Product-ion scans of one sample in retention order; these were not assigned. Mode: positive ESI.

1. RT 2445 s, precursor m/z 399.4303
382.4370 [100.0]
383.4137 [85.7]
300.3477 [55.2]
191.2245 [42.8]
299.3041 [27.0]
274.3195 [15.5]
199.2414 [13.8]
255.2672 [13.1]
344.3753 [11.4]
355.4202 [11.2]
341.4218 [9.6]
345.2858 [7.3]
128.9443 [6.2]
200.1866 [6.1]
358.4308 [6.1]
384.3339 [5.9]
313.2739 [5.8]
163.1876 [5.2]

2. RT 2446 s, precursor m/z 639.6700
328.4074 [100.0]
313.3766 [38.8]
621.6835 [32.6]
583.5410 [24.9]
314.3872 [24.0]
579.7448 [16.5]
515.5616 [12.7]
622.7000 [6.9]
329.1292 [6.1]
565.7147 [5.6]
527.6432 [5.4]
581.6492 [4.8]
584.2072 [4.8]
620.7859 [4.2]
507.5604 [4.2]
607.6312 [4.1]
603.6401 [3.7]
576.7854 [3.4]

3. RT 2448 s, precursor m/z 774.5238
756.7570 [100.0]
633.7550 [81.0]
184.1177 [47.5]
642.5940 [10.3]
757.8639 [9.4]
713.7429 [8.3]
662.8329 [7.7]
661.7894 [7.6]
714.8246 [6.1]
589.9502 [3.6]
615.6995 [3.3]
731.8147 [3.3]
674.6606 [3.0]
738.8027 [2.9]
676.8748 [2.9]
660.7451 [2.6]
338.4024 [2.4]
634.7133 [2.4]

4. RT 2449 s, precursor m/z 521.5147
503.5648 [100.0]
504.5908 [36.6]
463.5101 [14.0]
461.4447 [12.8]
465.4945 [10.7]
395.3206 [8.6]
489.5748 [8.0]
341.2820 [6.4]
475.6561 [6.2]
265.2364 [5.4]
505.3610 [4.2]
209.1058 [3.9]
140.1535 [3.9]
191.2317 [3.8]
239.2469 [3.6]
405.4096 [3.5]
237.2820 [3.4]
435.4998 [3.3]

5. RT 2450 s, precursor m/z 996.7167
979.9431 [100.0]
256.0807 [37.2]
978.6747 [16.0]
510.6591 [13.8]
531.5198 [13.6]
359.4048 [12.0]
515.5707 [10.4]
559.5479 [9.2]
271.2963 [7.8]
834.9187 [7.7]
299.3517 [6.0]
672.7456 [5.4]
469.5415 [4.9]
513.5908 [4.6]
541.6333 [4.1]
486.8174 [4.0]
753.7434 [4.0]
585.7848 [3.6]

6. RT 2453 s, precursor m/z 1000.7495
255.3062 [100.0]
227.2867 [58.0]
984.0430 [10.1]
387.4200 [5.5]
256.2403 [5.1]
271.3336 [4.3]
359.4343 [4.3]
228.0269 [3.9]
299.3735 [3.4]
982.9193 [2.1]

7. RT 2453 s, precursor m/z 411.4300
382.6807 [100.0]
366.8521 [32.8]
368.7064 [24.5]
354.7568 [23.0]
127.1643 [20.9]
381.7056 [20.2]
380.7475 [18.0]
141.1389 [16.5]
376.6915 [15.4]
125.1428 [15.3]
109.0909 [14.6]
282.7793 [14.4]

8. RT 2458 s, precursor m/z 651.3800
539.2551 [100.0]
595.3176 [52.2]
184.0732 [18.7]
651.3812 [12.0]
483.1928 [10.9]
185.0770 [4.2]

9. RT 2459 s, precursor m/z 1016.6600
529.7064 [100.0]
854.9116 [97.2]
530.7651 [78.6]
528.6978 [72.4]
852.9219 [45.6]
999.0029 [39.9]
511.7889 [36.6]
853.9504 [36.3]
691.9125 [33.4]
692.8610 [30.4]
512.6689 [28.7]
691.1279 [27.8]
931.9302 [18.1]
931.3070 [16.8]
985.0211 [15.2]
999.9788 [15.0]
510.7497 [14.4]
953.7545 [14.2]

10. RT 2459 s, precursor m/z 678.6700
184.0731 [100.0]
185.0767 [24.6]
186.0775 [10.2]
133.0856 [2.5]
124.9996 [2.4]

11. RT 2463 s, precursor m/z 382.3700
311.0998 [100.0]
365.3615 [83.1]
341.3943 [26.2]
324.3452 [19.7]
115.1125 [16.4]
125.1545 [10.7]
198.2473 [10.2]
269.2935 [10.0]
212.1021 [9.0]
306.8456 [8.8]
313.1299 [8.3]
355.3463 [7.9]
139.1098 [7.3]

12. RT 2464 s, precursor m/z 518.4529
406.4751 [100.0]
501.5278 [28.4]
500.6612 [18.1]
405.4695 [16.5]
473.4737 [15.5]
363.4501 [15.1]
291.2690 [10.3]
264.3293 [8.2]
499.9016 [5.2]
502.5519 [4.5]
462.5432 [3.6]
364.4260 [3.3]
407.3492 [3.2]
251.2094 [2.9]
219.2691 [2.6]
472.7480 [2.4]
277.2672 [2.2]
482.9146 [2.0]

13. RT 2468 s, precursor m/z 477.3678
459.5612 [100.0]
421.4261 [26.3]
458.6837 [13.6]
460.4158 [13.1]
420.6799 [7.0]
417.6555 [5.3]
392.4781 [4.8]
435.5313 [4.5]
445.5269 [3.6]
151.1551 [3.6]
355.4247 [3.6]
365.3759 [3.5]
403.4528 [3.1]
193.1648 [3.1]
447.6764 [3.1]
291.3480 [3.0]
364.4270 [2.6]
123.1047 [2.6]

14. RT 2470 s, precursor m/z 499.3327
443.2707 [100.0]
499.3336 [17.1]
387.2083 [12.5]

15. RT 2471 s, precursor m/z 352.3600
170.1850 [100.0]
240.9545 [33.8]
283.1172 [33.0]
277.9047 [28.6]
255.1882 [23.0]
297.2627 [20.7]
269.2702 [20.1]
152.1852 [13.7]
211.2165 [13.1]
170.8052 [12.9]

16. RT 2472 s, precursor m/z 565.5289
547.6996 [100.0]
507.6732 [38.9]
509.5281 [29.0]
548.6400 [24.0]
546.8043 [19.0]
505.7282 [18.1]
371.3657 [13.6]
529.6939 [11.9]
519.7053 [9.7]
510.2391 [8.1]
477.7115 [7.0]
537.7276 [6.8]
508.8149 [6.6]
520.6874 [6.3]
491.6692 [6.2]
556.9111 [5.9]
533.6520 [5.8]
506.7529 [5.1]

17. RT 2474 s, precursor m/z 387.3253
201.2246 [100.0]
219.1649 [9.5]
173.1661 [8.4]
331.3141 [3.7]

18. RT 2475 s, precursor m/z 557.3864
445.2501 [100.0]
501.3126 [91.0]
295.1454 [19.4]
389.1855 [7.7]
538.5562 [7.1]
109.1008 [6.9]
363.1698 [5.0]
135.0808 [3.9]
95.0852 [3.3]
111.1169 [3.2]
237.1196 [3.0]
290.2611 [3.0]
123.0796 [2.8]
152.8687 [2.6]

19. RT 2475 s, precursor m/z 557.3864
501.5052 [100.0]
539.6455 [46.1]
538.6857 [29.2]
445.5209 [9.6]
500.5696 [9.3]
540.5697 [7.6]
499.5834 [6.1]
496.8360 [4.4]
549.0287 [4.1]
497.6598 [4.0]
459.2545 [3.7]
483.4984 [3.6]
511.6501 [3.0]
444.5040 [2.9]
510.8562 [2.8]
494.7160 [2.6]
419.3836 [2.5]
513.5524 [2.4]

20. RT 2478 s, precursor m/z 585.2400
568.2524 [100.0]
211.2600 [19.9]
340.1757 [15.5]
566.7089 [10.4]
529.5963 [2.8]
569.0652 [2.4]

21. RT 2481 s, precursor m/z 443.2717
387.3163 [100.0]
425.5012 [8.6]
387.9349 [5.0]
331.2434 [3.4]
426.4967 [2.5]

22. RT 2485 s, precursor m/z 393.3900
376.3931 [100.0]
357.4384 [15.1]
374.7567 [11.7]
309.3714 [10.8]
123.0917 [10.4]
281.3275 [9.5]
295.3060 [8.5]
109.1316 [8.5]
151.1343 [7.8]
149.0479 [7.6]
137.1348 [7.4]
317.3904 [7.3]
207.2314 [6.9]
193.2239 [6.3]
347.4152 [5.4]
239.1963 [5.3]
179.1105 [5.0]
155.1253 [4.9]

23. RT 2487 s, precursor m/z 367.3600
123.1569 [100.0]
111.1182 [84.4]
348.3242 [82.2]
209.2357 [73.5]
157.0354 [60.0]
308.7160 [57.6]
256.0699 [56.8]
323.6526 [56.6]

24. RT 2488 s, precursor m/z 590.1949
590.1964 [100.0]
133.0855 [12.6]
291.2333 [9.8]
109.1010 [9.3]
173.0221 [8.6]
247.2045 [8.2]
165.0889 [7.2]
350.3005 [7.1]
95.0859 [7.0]
106.9083 [6.9]
450.7074 [6.8]
351.2622 [6.7]
290.3626 [6.7]
267.0753 [6.4]
409.9008 [6.4]
144.9386 [6.2]
136.0170 [6.2]
158.1172 [6.2]

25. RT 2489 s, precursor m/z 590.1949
573.5804 [100.0]
571.6276 [83.7]
572.6562 [81.4]
530.0011 [17.5]
533.6490 [16.0]
531.7639 [15.1]
530.7215 [9.4]
534.5078 [9.3]
545.6713 [8.7]
505.4961 [8.1]
488.5298 [7.6]
554.5599 [7.4]
553.7997 [6.9]
308.3387 [6.3]
546.6191 [6.1]
473.6528 [6.0]
501.5202 [5.9]
532.6492 [5.6]

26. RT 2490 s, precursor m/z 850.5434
832.8110 [100.0]
763.7399 [81.9]
791.8450 [31.7]
665.8627 [30.2]
765.8042 [25.9]
790.9573 [23.9]
833.7128 [21.1]
738.6187 [13.4]
287.1435 [11.2]
818.6267 [10.7]
404.1104 [8.8]
663.5883 [8.5]
807.2120 [8.3]
764.9321 [8.1]
792.8911 [7.7]
748.8468 [7.4]
667.0784 [7.0]
656.7261 [6.8]

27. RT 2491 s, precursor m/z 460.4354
131.1137 [100.0]
113.0678 [25.5]
443.5062 [12.2]
404.3405 [9.3]
146.1451 [7.0]
403.2585 [5.2]
415.4397 [4.7]
127.1216 [4.6]
149.1707 [4.0]
314.3260 [3.9]
109.1241 [3.5]
191.2303 [3.4]
416.4090 [2.6]
155.1472 [2.5]
205.2312 [2.5]
397.4740 [2.5]
153.1657 [2.1]
99.1191 [2.1]

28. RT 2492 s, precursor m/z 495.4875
477.5518 [100.0]
439.2876 [37.4]
448.5493 [24.9]
478.5378 [19.8]
435.4970 [14.6]
476.6949 [12.5]
211.1921 [11.3]
437.5271 [7.3]
440.3093 [6.3]
434.7580 [6.3]
309.3673 [5.8]
460.4958 [5.8]
450.6626 [5.5]
421.4930 [5.2]
436.7136 [5.0]
462.6623 [4.5]
369.3839 [3.9]
422.5160 [3.8]

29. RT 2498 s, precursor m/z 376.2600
359.3649 [100.0]
293.3310 [97.1]
302.3491 [50.7]
357.4336 [48.0]
341.4120 [30.4]
273.2399 [21.6]
110.1519 [20.7]
109.1491 [20.6]
150.0338 [17.8]
209.2179 [17.6]
139.1810 [16.1]
333.6903 [16.0]
192.1561 [15.8]
149.1912 [13.0]
259.2325 [12.8]
99.0758 [12.6]

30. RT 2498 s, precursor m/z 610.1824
285.0093 [100.0]
355.0696 [93.7]
221.0840 [51.0]
299.0615 [44.3]
149.0447 [40.9]
239.0946 [30.5]
281.0509 [24.3]
400.9845 [21.8]
418.9945 [18.0]
167.0553 [17.9]
344.9760 [16.6]
415.0369 [7.6]
225.0425 [6.6]
268.9781 [4.3]
266.9987 [4.1]
359.0281 [3.7]
140.1435 [3.0]
296.3300 [2.5]

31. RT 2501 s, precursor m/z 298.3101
298.3105 [100.0]
297.3347 [20.3]
298.3451 [11.6]
298.2520 [9.6]
298.2019 [1.0]
298.1828 [0.9]
298.1326 [0.6]

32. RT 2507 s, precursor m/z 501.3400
445.4286 [100.0]
444.4708 [79.2]
443.5065 [10.0]
446.2373 [6.1]
483.5567 [3.5]

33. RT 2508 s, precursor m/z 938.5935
938.5825 [100.0]
110.0713 [15.2]
330.1407 [3.1]
637.4086 [2.6]
851.5609 [2.0]
659.3948 [1.6]
312.1313 [1.6]
746.5226 [1.4]
648.3727 [1.3]
225.0979 [1.2]
660.4065 [1.0]
314.2465 [0.9]
718.5146 [0.8]
184.0738 [0.8]
213.0797 [0.8]
638.4363 [0.8]
451.3156 [0.7]
700.3661 [0.7]

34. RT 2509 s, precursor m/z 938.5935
920.7810 [100.0]
833.7853 [68.2]
659.6642 [46.9]
660.6953 [29.9]
902.8148 [27.4]
746.8409 [23.9]
851.7150 [19.2]
638.5328 [19.1]
637.6540 [18.9]
671.6849 [12.6]
661.7100 [11.9]
853.8329 [11.7]
818.7305 [9.7]
826.8969 [9.6]
921.9447 [9.5]
878.8218 [7.9]
648.6207 [7.3]
700.6180 [7.1]

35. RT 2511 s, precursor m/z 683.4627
500.4435 [100.0]
370.4031 [53.4]
624.4357 [47.9]
314.3409 [41.5]
146.9814 [14.4]
283.2620 [9.3]
300.3292 [5.5]
155.0104 [4.2]
95.0852 [3.5]
109.1009 [3.1]
325.2730 [2.9]
211.0940 [2.8]
91.1112 [2.6]
203.9137 [2.5]
419.2347 [2.5]
321.0295 [2.4]
102.0927 [2.3]
216.9479 [2.3]

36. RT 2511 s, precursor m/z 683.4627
624.6629 [100.0]
665.7893 [14.9]
623.7836 [5.9]
625.7000 [5.8]
664.7628 [5.2]
666.6897 [5.2]
449.4407 [2.7]
571.7291 [2.3]
585.8284 [2.1]

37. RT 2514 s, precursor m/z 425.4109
365.4523 [100.0]
355.3027 [50.0]
393.7133 [49.0]
383.4076 [35.3]
123.1195 [33.5]
141.1880 [29.5]
271.3270 [26.7]
368.3614 [23.3]
396.6794 [21.5]
366.3471 [19.2]
380.6789 [18.2]
371.6981 [17.9]
295.3525 [16.9]
394.7616 [15.6]
155.1783 [15.4]
409.3300 [11.7]

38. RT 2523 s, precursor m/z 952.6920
227.2468 [100.0]
935.8607 [27.4]
227.9068 [11.9]
515.6052 [6.6]
559.5066 [3.6]
867.7777 [3.2]
531.5643 [2.8]
387.4038 [2.8]
934.5355 [2.5]

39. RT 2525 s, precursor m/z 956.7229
227.2819 [100.0]
940.0294 [14.3]
227.9267 [13.7]
359.4289 [6.8]
939.0520 [6.4]
271.3376 [6.2]
299.3676 [5.7]

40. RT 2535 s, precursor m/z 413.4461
245.2751 [100.0]
368.6519 [53.7]
325.7495 [42.5]
324.6572 [33.8]
359.7660 [21.1]
327.3996 [19.4]
249.7268 [18.3]
246.1655 [18.0]
371.1921 [17.7]
125.0717 [16.5]
365.7079 [15.5]
133.1502 [15.4]

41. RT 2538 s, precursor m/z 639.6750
621.7952 [100.0]
583.6052 [73.3]
581.7009 [33.8]
622.7766 [24.0]
565.7281 [20.4]
515.7723 [17.5]
542.8052 [17.5]
631.2081 [16.4]
594.7108 [15.8]
579.8069 [15.2]
576.6783 [15.1]
507.8832 [14.2]
537.6115 [11.8]
597.7460 [10.3]
604.8002 [9.6]
369.3030 [9.2]
591.6336 [8.9]
595.6647 [8.8]

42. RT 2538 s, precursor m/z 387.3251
201.1986 [100.0]
243.2349 [16.7]
219.2023 [9.6]
173.1101 [8.8]
331.2412 [8.2]
217.2127 [7.5]

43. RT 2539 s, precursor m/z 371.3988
195.0358 [100.0]
343.3763 [33.1]
116.9678 [20.3]
301.3287 [17.1]
353.3605 [15.4]
285.0095 [10.1]
268.9500 [7.0]
310.9962 [6.7]
203.1426 [5.4]
329.0070 [5.1]
283.3178 [4.0]
300.3271 [3.9]
355.0695 [3.8]
118.9840 [3.0]
189.1272 [2.8]
159.0141 [2.6]
282.3144 [2.3]
192.8964 [2.2]

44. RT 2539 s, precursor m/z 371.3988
355.2113 [100.0]
329.2104 [14.9]
195.2459 [5.5]
315.3689 [3.5]
295.2609 [3.3]
352.6776 [3.3]
356.1366 [3.1]
330.2151 [2.3]
311.2964 [2.2]
147.0701 [2.2]

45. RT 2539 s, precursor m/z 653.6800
621.7359 [100.0]
635.7181 [31.4]
636.8671 [21.2]
595.7735 [17.9]
597.5947 [17.1]
608.9184 [7.5]
593.6827 [6.3]
579.7244 [6.2]
435.3750 [4.9]
522.6306 [4.6]
465.6610 [4.4]
566.5255 [4.1]
644.8956 [3.7]
339.3542 [3.5]
596.9315 [3.3]
527.6224 [3.3]
421.0593 [3.2]
570.7289 [3.2]

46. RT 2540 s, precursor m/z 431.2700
375.3603 [100.0]
413.3211 [4.3]

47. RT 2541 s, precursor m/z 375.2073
375.2076 [100.0]
319.1453 [72.3]
263.0828 [15.9]

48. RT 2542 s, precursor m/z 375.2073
319.2985 [100.0]
319.9414 [13.9]
263.3103 [2.8]

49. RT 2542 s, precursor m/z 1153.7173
885.4856 [100.0]
932.8986 [92.9]
900.3035 [92.6]
1041.4095 [89.8]
949.7698 [86.2]
970.8641 [81.5]
356.7620 [68.6]
1042.0607 [61.8]
780.2096 [60.4]
610.0355 [57.1]
457.7019 [54.0]
1035.2675 [51.8]
987.0204 [51.4]
992.5663 [49.9]
959.7516 [48.5]
1094.4457 [47.2]
1102.7161 [47.1]
847.2061 [46.6]

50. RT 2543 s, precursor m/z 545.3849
487.5179 [100.0]
528.6300 [50.4]
529.6177 [45.7]
490.5082 [28.4]
527.7015 [26.0]
501.5834 [17.9]
489.5777 [16.2]
488.4133 [11.9]
433.5009 [9.5]
486.5909 [7.7]
474.7587 [7.2]
511.5961 [4.7]
510.7263 [4.2]
483.5719 [4.1]
503.8712 [3.9]
530.6274 [3.8]
509.7582 [3.7]
518.9249 [3.3]

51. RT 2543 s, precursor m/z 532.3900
431.2707 [100.0]
375.2077 [63.7]
487.3328 [50.8]

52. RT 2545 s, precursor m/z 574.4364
557.6982 [100.0]
488.5296 [53.2]
556.6962 [39.1]
487.5154 [37.2]
292.3582 [33.4]
517.7458 [17.4]
558.7352 [14.7]
518.8022 [13.9]
530.7210 [13.3]
539.7343 [13.3]
529.7326 [11.4]
293.3228 [10.1]
490.7120 [9.7]
519.6041 [9.4]
515.6673 [8.1]
308.3805 [7.9]
543.7382 [6.3]
237.2354 [6.3]

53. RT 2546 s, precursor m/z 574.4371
487.4759 [100.0]
556.6257 [35.5]
337.3946 [32.5]
311.3081 [29.8]
555.7474 [21.0]
292.2770 [18.4]
339.3693 [17.2]
419.4935 [12.7]
349.4046 [11.6]
517.4762 [10.9]
530.6296 [10.9]
537.7540 [10.4]
490.5945 [9.4]
529.5456 [9.1]
557.6066 [8.7]
516.5261 [8.3]
538.6490 [6.6]
518.4045 [6.3]

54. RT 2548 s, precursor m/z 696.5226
364.4206 [100.0]
678.6004 [34.2]
333.3765 [15.6]
555.6757 [13.8]
210.9853 [11.4]
679.7004 [10.3]
636.6913 [10.2]
637.6871 [8.6]
184.1457 [8.4]
598.7259 [7.8]
659.8521 [7.5]
597.7550 [5.7]
651.7569 [4.6]
658.9518 [3.9]
660.9194 [3.4]
638.7436 [3.3]
653.6899 [3.0]
571.7034 [2.6]

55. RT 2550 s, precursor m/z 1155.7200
1035.9064 [100.0]
1021.3842 [84.1]
981.3489 [67.6]
994.0676 [61.2]
810.8984 [58.9]
1096.2235 [58.4]
950.2946 [52.7]
849.0544 [45.6]
995.9197 [43.9]
477.6548 [42.1]
898.6342 [38.5]
1056.7445 [34.6]
842.7317 [34.1]
727.6398 [31.8]
331.2528 [28.8]
833.7266 [28.2]
1138.2314 [25.6]
1115.6278 [25.4]

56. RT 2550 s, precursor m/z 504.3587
392.2257 [100.0]
391.2223 [59.7]
448.2862 [46.0]
203.1061 [34.4]
227.2016 [24.7]
199.1690 [21.2]
108.0441 [16.4]
265.2723 [15.6]
264.2683 [14.9]
149.0596 [14.2]
335.1620 [12.2]
390.2174 [11.0]
447.2836 [9.8]
109.1013 [9.1]
223.9113 [8.1]
444.3831 [7.0]
311.0314 [7.0]
118.1036 [6.4]

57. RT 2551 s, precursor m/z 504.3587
448.4340 [100.0]
487.5036 [59.2]
447.5083 [43.3]
264.3248 [14.6]
485.8160 [13.5]
446.7737 [12.5]
265.3163 [11.8]
392.4156 [10.2]
227.2860 [9.1]
441.5120 [7.9]
470.6724 [7.1]
444.5223 [6.5]
391.4739 [5.2]
459.4917 [4.8]
442.5099 [4.6]
203.2218 [4.2]
469.4905 [4.0]
219.2115 [3.5]

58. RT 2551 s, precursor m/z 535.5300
479.3853 [100.0]
519.1497 [77.1]
517.5998 [53.4]
490.4909 [34.1]
503.2660 [28.2]
281.1253 [18.8]
423.3678 [12.5]
489.5566 [10.3]
475.6598 [9.7]
520.5095 [8.8]
499.5597 [5.6]
299.3165 [5.1]
480.2435 [4.2]
477.5757 [3.9]
435.2776 [3.0]
488.5644 [2.3]
461.5657 [2.2]
502.3410 [2.0]

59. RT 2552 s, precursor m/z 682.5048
502.6651 [100.0]
196.1991 [70.8]
264.3177 [69.6]
520.6841 [30.2]
504.6637 [16.5]
195.0640 [6.1]
265.0105 [5.0]
664.6946 [4.8]
502.0555 [4.5]
357.4164 [3.9]
624.7811 [2.6]
196.9319 [2.6]
663.7868 [2.4]
444.4935 [2.2]
665.6343 [2.0]

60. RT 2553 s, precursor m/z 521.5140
503.6866 [100.0]
504.5741 [19.2]
491.7656 [13.2]
463.5605 [7.9]
506.6821 [7.2]
211.2542 [7.0]
210.2637 [5.7]
461.4710 [4.4]
485.7636 [4.3]
502.6877 [4.0]
449.7592 [3.3]
266.2313 [3.2]
447.7043 [2.8]
137.1427 [2.6]
464.6910 [2.4]
135.1461 [2.3]
365.4385 [2.2]
446.8701 [2.1]

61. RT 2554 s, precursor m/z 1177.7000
886.6125 [100.0]
885.6102 [44.4]
884.6082 [15.6]
1133.7172 [8.5]
1177.7072 [7.9]
1159.6954 [3.3]
724.5581 [2.9]
723.5594 [2.0]

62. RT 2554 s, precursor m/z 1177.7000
886.8781 [100.0]
885.9399 [47.8]
884.8882 [15.8]
1160.0162 [6.3]
887.6042 [5.6]
1134.0173 [2.3]

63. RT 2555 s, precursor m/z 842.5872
824.9279 [100.0]
481.3995 [40.3]
808.8049 [39.3]
482.4293 [36.7]
657.7871 [34.4]
786.6814 [13.8]
806.8209 [10.2]
728.7743 [9.9]
824.3069 [9.2]
825.8167 [8.9]
783.7930 [7.4]
184.2034 [5.3]
461.3739 [5.0]
786.0562 [5.0]
730.9155 [4.6]
688.7424 [3.9]
729.9877 [3.3]
765.6683 [2.9]

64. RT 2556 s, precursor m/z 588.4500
570.7098 [100.0]
489.5372 [60.6]
579.5469 [50.2]
487.5308 [39.5]
571.6680 [37.2]
552.7014 [23.2]
543.5677 [22.8]
507.4765 [19.0]
530.6535 [17.9]
569.9527 [17.1]
476.4409 [14.4]
520.7578 [13.7]
475.6656 [12.3]
525.5939 [9.6]
554.7230 [9.4]
529.6414 [8.0]
477.0784 [7.6]
473.6565 [7.3]

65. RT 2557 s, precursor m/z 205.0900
163.1795 [100.0]
188.1974 [36.4]
187.1952 [32.9]
177.2188 [24.9]
164.0094 [23.6]
190.0133 [3.9]
134.0636 [3.5]
188.9577 [2.8]
122.1030 [2.6]
59.9704 [2.3]

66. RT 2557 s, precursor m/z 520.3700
264.2683 [100.0]
282.2788 [19.9]
252.2681 [11.6]
502.5001 [3.6]
256.2631 [3.0]

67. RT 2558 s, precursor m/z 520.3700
502.6782 [100.0]
490.7139 [15.0]
503.5263 [12.7]
407.4847 [10.4]
501.6870 [9.7]
462.7156 [3.7]
195.0655 [2.8]
265.2961 [2.4]
408.4265 [2.3]

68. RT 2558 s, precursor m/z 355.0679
285.0095 [100.0]
355.0698 [86.7]
103.0753 [58.4]
284.2948 [24.4]
284.3313 [8.8]
336.3280 [6.2]
322.3102 [5.8]
268.9773 [4.7]
102.0914 [4.7]
95.0854 [3.9]
266.9978 [3.5]
97.1010 [3.2]
308.3318 [3.2]
326.3439 [3.2]
119.0703 [3.0]
285.2998 [2.8]
163.1317 [2.7]
339.0381 [2.2]

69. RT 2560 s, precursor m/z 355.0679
103.1370 [100.0]
175.1991 [50.0]
267.1493 [24.2]
176.2116 [14.7]
229.2331 [9.0]
104.1439 [7.9]
285.3057 [5.3]
268.1118 [3.5]
325.3914 [2.3]

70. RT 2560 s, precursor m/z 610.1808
355.0693 [100.0]
285.0092 [28.3]
221.0839 [24.5]
299.0612 [22.0]
149.0446 [16.0]
239.0944 [15.6]
336.0660 [11.7]
281.0506 [11.3]
415.0357 [9.7]
400.9842 [9.1]
418.9946 [7.3]
167.0552 [5.8]
344.9758 [5.5]
553.3066 [4.8]
225.0425 [3.0]
373.0795 [2.1]

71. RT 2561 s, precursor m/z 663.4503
351.2561 [100.0]
369.2670 [73.0]
495.2669 [48.5]
551.2789 [46.9]
533.2805 [45.8]
184.0730 [45.3]
187.1114 [39.3]
607.3440 [27.2]
551.3506 [22.9]
477.2173 [9.8]
185.0768 [9.5]
589.3430 [9.1]
439.2039 [5.8]
186.0777 [3.5]
411.2062 [3.5]
159.0806 [3.4]
357.1609 [2.5]
387.2754 [2.3]

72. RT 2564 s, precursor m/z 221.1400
179.1317 [100.0]
203.2436 [59.3]
138.1393 [49.0]
164.2033 [26.4]
161.1884 [26.3]
137.1563 [18.6]
124.1247 [14.6]
165.1578 [13.1]
175.2183 [6.0]
204.2617 [5.9]
179.9033 [5.5]
139.1276 [3.5]
122.0229 [3.2]
206.0248 [2.7]
149.1331 [2.6]
85.1173 [2.4]
188.1663 [2.2]

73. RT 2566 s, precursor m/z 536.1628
520.1571 [100.0]
504.2970 [28.4]
518.6830 [16.4]
281.2696 [7.4]
282.2203 [7.0]
481.5520 [5.8]
480.4860 [4.4]
490.8936 [3.7]
491.7706 [3.0]
479.5132 [2.9]
501.7605 [2.5]

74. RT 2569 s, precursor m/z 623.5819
286.3578 [100.0]
547.7119 [45.6]
567.4857 [43.2]
605.6221 [16.6]
511.4682 [5.0]
606.6668 [4.3]
578.7097 [4.2]
565.6849 [3.0]
549.7716 [3.0]
285.2168 [2.9]
228.2696 [2.6]
563.7902 [2.3]
568.4570 [2.1]
560.6431 [2.0]

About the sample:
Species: Homo sapiens
MS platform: LTQ Orbitrap Velos
Treatment: icMERS-CoV infection
Time: 0 h
Method: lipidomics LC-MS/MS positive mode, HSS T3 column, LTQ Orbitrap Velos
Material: primary human airway epithelial cells
Study: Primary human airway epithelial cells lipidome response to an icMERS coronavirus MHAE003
